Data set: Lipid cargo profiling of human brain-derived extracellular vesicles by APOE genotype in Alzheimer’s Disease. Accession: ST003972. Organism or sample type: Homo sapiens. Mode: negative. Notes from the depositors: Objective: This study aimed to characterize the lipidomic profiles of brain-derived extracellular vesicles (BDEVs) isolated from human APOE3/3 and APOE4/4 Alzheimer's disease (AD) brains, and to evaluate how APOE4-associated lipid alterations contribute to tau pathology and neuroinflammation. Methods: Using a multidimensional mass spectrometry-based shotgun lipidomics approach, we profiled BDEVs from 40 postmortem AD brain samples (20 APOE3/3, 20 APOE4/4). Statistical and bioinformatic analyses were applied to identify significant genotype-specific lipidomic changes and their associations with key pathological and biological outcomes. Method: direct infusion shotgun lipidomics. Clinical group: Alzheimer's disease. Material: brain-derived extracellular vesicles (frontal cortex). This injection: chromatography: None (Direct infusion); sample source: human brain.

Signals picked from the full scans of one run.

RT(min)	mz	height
2.97	812.509	7.1e4
2.98	843.633	8.6e4
2.99	594.342	8.7e4
3.01	587.319	7.8e4
3.01	837.625	7.5e4
3.01	890.686	7.2e4
3.02	858.930	8.3e4
3.03	701.495	8.3e4
3.03	740.483	7.5e4
3.03	647.467	7.2e4
3.04	630.552	8.2e4
3.04	934.944	7.7e4
3.05	737.511	7.7e4
3.05	869.555	7.1e4
3.05	770.954	7.0e4
3.07	698.587	6.3e4
3.08	799.534	7.3e4
3.09	828.539	8.6e4
3.09	899.531	8.3e4
3.11	672.589	8.9e4
3.12	854.522	8.7e4
3.12	751.005	8.2e4
3.12	988.846	8.0e4
3.12	737.511	7.9e4
3.13	745.523	8.5e4
3.14	730.549	7.8e4
3.14	908.945	7.7e4
3.14	902.548	7.2e4
3.15	793.504	8.2e4
3.16	842.953	8.9e4
3.16	900.527	8.7e4
3.16	830.593	8.1e4
3.16	892.950	7.9e4
3.16	781.538	7.6e4
3.17	965.562	8.1e4
3.19	851.565	8.3e4
3.19	803.582	7.4e4
3.21	720.861	7.7e4
3.23	874.584	8.8e4
3.24	700.602	8.8e4
3.24	858.948	7.2e4
3.25	843.633	7.5e4
3.26	703.506	8.9e4
3.26	699.608	8.7e4
3.27	585.435	8.8e4
3.27	698.587	8.1e4
3.28	880.611	7.4e4
3.30	765.527	8.2e4
3.30	727.475	8.2e4
3.30	890.934	8.2e4
3.31	643.555	8.3e4
3.34	909.641	8.1e4
3.37	812.510	7.4e4
3.37	741.506	8.8e4
3.44	860.539	8.8e4
3.44	729.564	8.8e4
3.51	893.433	8.4e4
3.65	731.489	7.9e4
3.68	784.515	8.1e4
3.77	884.947	8.7e4
3.78	606.965	8.2e4
3.80	730.955	7.8e4
3.82	634.962	8.9e4
3.85	902.937	8.9e4
3.85	585.454	8.6e4
